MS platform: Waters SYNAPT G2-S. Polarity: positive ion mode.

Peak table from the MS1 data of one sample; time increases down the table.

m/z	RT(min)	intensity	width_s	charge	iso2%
146.081	2.16	5.4e2	18	-	-
268.153	2.16	4.3e2	10	-	-
160.054	2.16	4.3e2	9	-	-
210.148	2.16	4.2e2	5	-	-
252.159	2.19	2.1e3	8	-	-
729.229	2.19	1.1e3	11	-	-
177.127	2.19	1.0e3	8	-	-
165.057	2.19	8.5e2	20	-	-
113.023	2.19	8.5e2	26	-	-
721.215	2.19	5.6e2	15	-	-
492.164	2.20	2.0e3	16	1	-
808.251	2.20	1.1e3	13	2	-
107.049	2.20	9.4e2	40	-	-
318.097	2.20	4.4e2	20	-	-
170.092	2.22	2.2e3	25	-	-
126.022	2.22	2.0e3	41	-	-
183.068	2.22	7.9e2	28	-	-
181.033	2.22	6.2e2	9	-	-
116.046	2.24	8.8e2	22	-	-
184.096	2.24	5.8e2	10	-	-
462.266	2.24	5.1e2	7	-	-
127.086	2.24	4.9e2	17	-	-
650.206	2.25	1.6e3	14	-	-
729.732	2.25	6.1e2	13	-	-
109.065	2.27	9.3e2	7	-	-
146.061	2.29	7.3e2	10	-	-
158.060	2.29	6.9e2	9	-	-
387.123	2.29	4.5e2	6	-	-
180.102	2.31	1.6e3	5	1	-
208.097	2.31	1.0e3	4	-	-
116.107	2.31	4.8e2	9	-	-
233.092	2.32	1.9e3	9	1	-
125.071	2.32	1.1e3	9	-	-
154.097	2.34	1.1e3	9	-	-
111.091	2.34	5.9e2	24	-	-
147.044	2.36	7.6e2	29	-	-
181.061	2.37	1.3e3	41	-	-
218.138	2.39	6.5e2	7	-	-
135.055	2.41	1.5e3	10	-	-
419.551	2.43	8.0e2	15	-	-
260.185	2.43	4.4e2	13	-	-
395.046	2.45	1.4e3	18	-	-
216.122	2.45	1.2e3	8	-	-
130.061	2.45	7.0e2	8	-	-
161.136	2.45	5.5e2	34	-	-
794.566	2.45	5.0e2	16	-	-
144.065	2.45	4.9e2	6	-	-
195.112	2.47	2.0e3	8	-	-
471.555	2.47	1.7e3	16	-	-
339.047	2.47	1.1e3	15	-	-
443.056	2.47	8.7e2	13	-	-
817.074	2.47	6.3e2	17	-	-
527.551	2.47	6.1e2	9	-	-
163.060	2.47	4.8e2	18	-	-
821.731	2.47	4.8e2	14	-	-
730.066	2.47	4.6e2	12	-	-
766.063	2.47	4.5e2	18	-	-
450.046	2.49	1.5e3	17	-	-
311.547	2.49	8.9e2	15	-	-
344.041	2.49	5.7e2	13	-	-
310.549	2.49	5.2e2	13	-	-
709.067	2.49	5.1e2	15	-	-
108.011	2.49	5.1e2	23	-	-
578.558	2.49	5.0e2	9	-	-
445.053	2.51	2.3e3	19	-	-
552.058	2.51	2.2e3	18	-	-
473.552	2.51	1.8e3	17	-	-
551.058	2.51	1.7e3	13	-	-
179.040	2.51	1.5e3	21	-	-
470.556	2.51	1.1e3	17	-	-
287.043	2.51	9.5e2	15	-	-
283.049	2.51	8.2e2	18	-	-
660.062	2.51	5.9e2	19	-	-
475.548	2.51	5.9e2	13	-	-
738.565	2.51	5.6e2	16	-	-
662.057	2.51	5.0e2	13	-	-
768.061	2.51	4.9e2	16	-	-
715.061	2.52	1.7e3	18	1	35
503.049	2.52	1.5e3	19	-	-
285.046	2.52	1.3e3	19	-	-
389.055	2.52	1.2e3	15	-	-
550.060	2.52	1.1e3	17	-	-
151.094	2.52	8.4e2	16	-	-
313.544	2.52	7.4e2	12	-	-
140.107	2.52	7.1e2	6	-	-
739.565	2.52	7.0e2	16	-	-
684.200	2.52	6.4e2	17	-	-
709.074	2.52	5.8e2	13	-	-
505.046	2.52	5.4e2	16	-	-
580.558	2.52	5.1e2	15	-	-
822.403	2.52	5.0e2	8	-	-
731.392	2.52	4.8e2	12	-	-
175.072	2.52	4.6e2	12	-	-
606.557	2.52	4.3e2	7	-	-
712.064	2.54	1.7e3	14	-	-
500.053	2.54	1.3e3	15	-	-
819.070	2.54	1.3e3	14	1	102
498.056	2.54	1.1e3	13	-	-
495.061	2.54	1.1e3	20	-	-
555.053	2.54	1.0e3	15	-	-
556.052	2.54	8.3e2	16	-	-
792.570	2.54	6.6e2	16	-	-
710.069	2.54	6.6e2	17	-	-
525.555	2.54	5.7e2	16	-	-
524.557	2.54	5.6e2	14	-	-
163.112	2.54	4.8e2	9	-	-
452.044	2.54	4.8e2	17	-	-
397.042	2.54	4.3e2	16	-	-
393.049	2.56	2.3e3	19	-	-
553.056	2.56	2.0e3	14	-	-
177.043	2.56	1.7e3	20	-	-
604.062	2.56	1.4e3	15	-	-
793.567	2.56	6.9e2	16	-	-
791.567	2.56	5.4e2	15	-	-
732.729	2.56	4.8e2	13	-	-
825.060	2.56	4.3e2	15	-	-
737.565	2.56	4.1e2	14	-	-
342.043	2.57	2.0e3	18	-	-
312.546	2.57	8.4e2	17	-	-
181.037	2.57	6.1e2	16	-	-
526.553	2.57	5.9e2	13	-	-
337.050	2.57	5.5e2	7	-	-
817.084	2.57	5.3e2	6	-	-
341.044	2.57	5.2e2	11	-	-
605.061	2.59	2.3e3	16	-	-
554.054	2.59	1.9e3	17	-	-
447.050	2.59	1.9e3	19	-	-
442.058	2.59	1.9e3	16	-	-
608.056	2.59	1.8e3	15	-	-
711.067	2.59	1.5e3	20	-	-
474.550	2.59	1.4e3	15	-	-
609.055	2.59	1.3e3	16	1	30
603.063	2.59	9.1e2	18	-	-
418.552	2.59	8.4e2	17	-	-
740.563	2.59	7.8e2	14	1	61
823.065	2.59	7.2e2	17	-	-
420.549	2.59	7.1e2	18	-	-
417.554	2.59	6.3e2	16	-	-
579.557	2.59	6.3e2	15	-	-
469.558	2.59	6.2e2	13	-	-
820.400	2.59	6.1e2	16	-	-
819.736	2.59	5.8e2	10	-	-
392.051	2.59	4.8e2	19	-	-
435.126	2.63	5.4e2	4	-	-
247.073	2.63	5.3e2	4	-	-
160.060	2.63	5.2e2	7	-	-
259.096	2.64	2.0e3	5	-	-
192.065	2.64	6.0e2	4	-	-
177.054	2.66	2.2e3	6	-	-
187.123	2.66	1.9e3	7	-	-
179.070	2.66	1.5e3	5	-	-
164.037	2.66	1.3e3	8	-	-
182.047	2.66	1.3e3	9	-	-
137.059	2.66	1.2e3	10	-	-
433.112	2.66	1.1e3	8	-	-
122.027	2.66	1.0e3	7	-	-
145.028	2.66	9.9e2	5	-	-
226.143	2.66	9.7e2	9	-	-
191.081	2.66	8.6e2	14	-	-
114.055	2.66	8.1e2	6	-	-
109.101	2.66	7.5e2	13	-	-
250.110	2.66	6.8e2	5	-	-
223.108	2.66	6.8e2	19	-	-
458.471	2.66	6.2e2	23	-	-
326.195	2.66	6.1e2	9	-	-
235.108	2.66	5.5e2	20	-	-
190.107	2.66	5.5e2	10	-	-
195.078	2.66	5.4e2	7	-	-
151.075	2.66	5.4e2	15	-	-
489.100	2.66	5.0e2	5	-	-
155.106	2.66	4.6e2	24	-	-
189.127	2.66	4.4e2	6	-	-
146.060	2.68	2.3e3	12	-	-
239.139	2.68	2.0e3	6	-	-
175.148	2.68	1.6e3	8	-	-
269.093	2.68	1.4e3	7	-	-
350.122	2.68	1.3e3	5	-	-
133.101	2.68	1.1e3	15	-	-
184.096	2.68	1.1e3	15	-	-
205.097	2.68	9.6e2	7	-	-
130.050	2.68	9.4e2	9	-	-
212.091	2.68	9.3e2	13	-	-
149.060	2.68	9.2e2	16	-	-
130.086	2.68	9.1e2	10	-	-
184.043	2.68	9.0e2	10	-	-
149.096	2.68	8.6e2	16	-	-
173.117	2.68	8.0e2	8	-	-
178.097	2.68	7.3e2	12	-	-
107.085	2.68	7.2e2	17	-	-
152.106	2.68	6.9e2	12	-	-
324.227	2.68	6.7e2	7	-	-
294.180	2.68	6.6e2	7	-	-
221.127	2.68	6.5e2	4	-	-
191.106	2.68	6.5e2	8	-	-
105.070	2.68	6.0e2	15	-	-
240.087	2.68	6.0e2	6	-	-
160.076	2.68	5.8e2	13	-	-
188.127	2.68	5.6e2	8	-	-
197.092	2.68	5.5e2	18	-	-
123.055	2.68	5.4e2	14	-	-
